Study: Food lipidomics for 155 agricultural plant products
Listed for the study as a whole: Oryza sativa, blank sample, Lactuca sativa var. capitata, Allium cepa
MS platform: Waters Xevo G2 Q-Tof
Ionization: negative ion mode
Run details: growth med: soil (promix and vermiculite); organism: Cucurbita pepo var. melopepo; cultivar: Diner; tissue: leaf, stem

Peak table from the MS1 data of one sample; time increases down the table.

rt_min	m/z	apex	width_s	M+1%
1.50	199.8054	3.2e2	2	-
1.50	669.4462	3.8e2	3	-
1.50	187.8597	2.4e2	3	-
1.51	195.8119	4.6e2	11	-
1.51	142.8835	2.6e2	2	-
1.51	255.8191	3.3e2	2	-
1.52	303.9385	3.8e2	2	-
1.52	141.8660	2.2e2	2	-
1.52	180.9249	2.8e2	2	-
1.52	550.2895	4.5e2	2	-
1.52	100.9332	2.9e2	2	-
1.53	255.8248	3.6e2	1	-
1.53	695.4620	2.5e2	1	-
1.54	134.8680	4.0e2	2	-
1.54	261.8930	4.7e2	5	-
1.54	693.4481	3.2e2	4	-
1.54	182.8360	2.8e2	2	-
1.54	691.4324	2.6e2	1	-
1.55	257.8236	2.8e2	1	-
1.56	320.7193	4.8e2	2	-
1.56	141.8691	2.8e2	2	-
1.56	256.9619	2.6e2	1	-
1.56	221.8474	7.5e2	2	-
1.57	372.3014	3.0e2	2	-
1.57	142.8778	2.5e2	2	-
1.57	109.0459	4.6e2	2	-
1.57	132.8684	2.1e2	2	-
1.58	299.0094	3.4e2	2	-
1.58	483.2745	3.9e2	3	-
1.59	100.9375	3.6e2	1	-
1.59	206.9740	3.5e2	1	-
1.59	303.9410	3.2e2	2	-
1.59	102.9524	3.4e2	2	-
1.59	695.4563	2.1e2	2	-
1.60	199.8020	2.0e2	4	-
1.60	136.0495	3.2e2	2	-
1.61	320.7201	3.6e2	6	-
1.61	549.2785	3.2e2	2	-
1.61	141.8657	2.7e2	3	-
1.62	109.0413	7.2e2	14	-
